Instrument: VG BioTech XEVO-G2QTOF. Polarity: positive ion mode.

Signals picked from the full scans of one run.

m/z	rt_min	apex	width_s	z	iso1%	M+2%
89.503	9.78	3.4e2	1	-	-	-
156.991	9.78	4.5e2	1	-	-	-
141.960	9.79	4.3e2	2	-	-	-
256.919	9.79	3.4e2	3	-	-	-
90.497	9.79	4.3e2	1	-	-	-
243.884	9.79	3.4e2	1	-	-	-
91.506	9.80	7.9e2	1	-	-	-
142.991	9.80	3.4e2	2	-	-	-
160.983	9.80	3.7e2	1	-	-	-
241.886	9.81	3.7e2	1	-	-	-
89.508	9.81	7.1e2	1	-	-	-
116.072	9.82	6.6e2	5	-	-	-
143.960	9.82	4.9e2	2	-	-	-
131.533	9.82	4.1e2	1	-	-	-
99.514	9.82	4.9e2	1	-	-	-
153.961	9.82	3.8e2	1	-	-	-
91.498	9.83	3.7e2	1	-	-	-
90.499	9.83	5.1e2	1	-	-	-
182.986	9.83	4.2e2	4	-	-	-
243.884	9.83	3.4e2	1	-	-	-
141.986	9.83	7.1e2	1	-	-	-
284.909	9.83	4.6e2	2	-	-	-
286.909	9.84	3.9e2	2	-	-	-
325.238	9.85	7.8e2	3	-	-	-
243.887	9.85	3.4e2	4	-	-	-
143.961	9.85	5.2e2	4	-	-	-
223.990	9.85	6.2e2	1	-	-	-
195.995	9.85	3.8e2	3	-	-	-
215.180	9.86	3.7e2	2	-	-	-
156.991	9.86	3.4e2	1	-	-	-
233.191	9.86	6.7e2	3	-	-	-
89.507	9.87	7.2e2	2	-	-	-
141.957	9.87	3.7e2	2	-	-	-
160.984	9.89	3.7e2	3	-	-	-
174.957	9.89	3.4e2	2	-	-	-
114.018	9.89	4.0e2	2	-	-	-
243.884	9.89	3.7e2	4	-	-	-
182.963	9.90	6.5e2	6	-	-	-
115.964	9.90	3.7e2	2	-	-	-
496.340	9.90	6.0e2	3	-	-	-
99.513	9.91	4.9e2	5	-	-	-
144.984	9.91	3.7e2	5	-	-	-
256.918	9.92	3.8e2	4	-	-	-
182.988	9.92	3.4e2	1	-	-	-
143.959	9.92	4.9e2	2	-	-	-
186.959	9.93	3.7e2	1	-	-	-
90.496	9.93	4.1e2	1	-	-	-
496.346	9.93	3.3e2	1	-	-	-
284.915	9.94	5.8e2	1	-	-	-
90.501	9.94	5.0e2	1	-	-	-
91.507	9.94	7.9e2	1	1	13	-
174.958	9.94	3.7e2	1	-	-	-
130.969	9.94	3.4e2	1	-	-	-
91.505	9.95	8.2e2	1	-	-	-
186.959	9.95	5.5e2	1	-	-	-
178.992	9.95	3.4e2	1	-	-	-
243.885	9.96	3.9e2	2	-	-	-
256.920	9.96	3.3e2	2	-	-	-
284.914	9.96	4.9e2	1	-	-	-
141.957	9.96	4.0e2	1	-	-	-
91.496	9.96	3.6e2	2	-	-	-
575.504	9.97	3.5e2	1	-	-	-
171.150	9.98	3.4e2	1	-	-	-
90.502	9.99	8.3e2	1	-	-	-
286.909	9.99	4.2e2	1	-	-	-
160.985	9.99	3.4e2	1	-	-	-
243.888	9.99	3.7e2	1	-	-	-
141.959	10.00	4.3e2	1	-	-	-
131.535	10.00	6.4e2	1	-	-	-
114.020	10.00	3.6e2	1	-	-	-
284.912	10.00	6.5e2	3	-	-	-
171.149	10.01	3.8e2	1	-	-	-
243.885	10.01	3.7e2	5	-	-	-
115.966	10.02	3.9e2	1	-	-	-
182.963	10.03	5.7e2	3	-	-	-
195.994	10.03	3.5e2	2	-	-	-
99.513	10.03	4.8e2	2	-	-	-
142.992	10.03	3.6e2	3	-	-	-
91.502	10.03	8.1e2	1	-	-	-
160.984	10.04	4.4e2	2	-	-	-
137.965	10.05	3.7e2	2	-	-	-
284.912	10.05	6.9e2	4	-	-	-
141.956	10.05	3.5e2	1	-	-	-
241.884	10.05	3.5e2	1	-	-	-
256.917	10.05	3.3e2	1	-	-	-
156.992	10.07	4.8e2	5	-	-	-
109.522	10.07	3.4e2	3	-	-	-
182.962	10.08	6.2e2	3	-	-	-
186.959	10.08	5.4e2	4	-	-	-
89.503	10.08	3.8e2	2	-	-	-
271.980	10.08	4.1e2	1	-	-	-
437.280	10.08	4.0e2	1	-	-	-
178.991	10.08	3.7e2	2	-	-	-
276.126	10.09	5.9e2	1	-	-	-
91.502	10.09	6.2e2	1	-	-	-
271.984	10.10	5.6e2	1	-	-	-
437.285	10.10	4.5e2	2	-	-	-
141.959	10.10	3.7e2	2	-	-	-
89.507	10.10	5.5e2	2	-	-	-
275.124	10.10	5.4e2	1	-	-	-
